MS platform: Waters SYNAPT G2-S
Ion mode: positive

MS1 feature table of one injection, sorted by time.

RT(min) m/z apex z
13.80 293.855 4.2e2 -
13.80 140.972 4.0e2 -
13.80 196.410 3.8e2 -
13.80 174.878 3.4e2 -
13.80 226.394 3.2e2 -
13.80 274.889 2.9e2 -
13.80 263.857 2.9e2 -
13.80 244.869 2.3e2 -
13.80 409.762 2.2e2 -
13.80 201.865 2.2e2 -
13.80 173.961 1.9e2 -
13.88 208.944 2.8e3 -
13.88 114.971 2.8e3 -
13.88 131.951 1.9e3 -
13.88 247.892 1.7e3 -
13.88 276.884 1.3e3 -
13.88 213.923 1.2e3 -
13.88 411.756 1.2e3 -
13.88 192.923 1.2e3 -
13.88 234.862 1.1e3 -
13.88 133.912 6.2e2 -
13.88 149.957 6.0e2 -
13.88 131.963 6.0e2 -
13.88 250.955 5.5e2 -
13.88 453.787 5.3e2 -
13.88 260.862 4.5e2 -
13.88 185.892 3.9e2 -
13.88 240.391 3.8e2 -
13.88 255.946 3.5e2 -
13.88 308.857 3.4e2 -
13.88 173.870 3.0e2 -
13.88 329.846 2.9e2 -
13.88 210.408 2.6e2 -
13.88 187.406 2.5e2 -
13.88 311.835 1.8e2 -
13.88 153.066 1.8e2 -
13.93 196.913 1.6e3 -
13.93 238.936 4.2e2 -
13.93 367.828 4.2e2 -
13.93 152.922 3.9e2 -
13.93 156.993 3.7e2 -
13.93 194.941 3.7e2 -
13.93 210.933 3.6e2 -
13.93 348.887 3.6e2 -
13.93 130.978 3.5e2 -
13.93 224.909 3.4e2 -
13.93 157.898 2.7e2 -
13.93 361.819 1.6e2 -
14.01 211.928 4.4e2 -
14.01 396.791 4.2e2 -
14.01 233.876 2.8e2 -
14.01 402.809 2.7e2 -
14.01 174.939 2.6e2 -
14.01 183.921 2.3e2 -
14.01 246.909 1.9e2 -
14.01 252.829 1.6e2 -
14.07 197.908 6.1e2 -
14.07 149.961 3.8e2 -
14.07 408.853 3.4e2 -
14.07 177.968 3.2e2 -
14.07 271.906 1.7e2 -
14.15 269.912 1.1e3 -
14.15 149.907 6.5e2 -
14.15 197.900 3.4e2 -
14.15 263.908 2.9e2 -
14.15 128.970 2.1e2 -
14.15 260.886 1.8e2 -
14.20 247.884 4.0e2 -
14.20 290.859 3.2e2 -
14.26 231.889 2.5e2 -
14.34 189.936 1.7e2 -
14.34 391.814 8.9e1 -
14.40 246.897 3.4e2 -
14.40 230.887 3.2e2 -
14.40 168.917 2.2e2 -
14.40 252.904 1.8e2 -
14.40 164.920 1.1e2 -
14.47 229.154 2.7e2 -
14.47 157.961 2.1e2 -
14.47 325.874 1.3e2 -
14.53 232.987 3.5e2 -
14.53 309.080 3.2e2 -
14.53 193.944 1.7e2 -
14.61 185.925 1.9e2 -
14.66 255.943 2.4e2 -
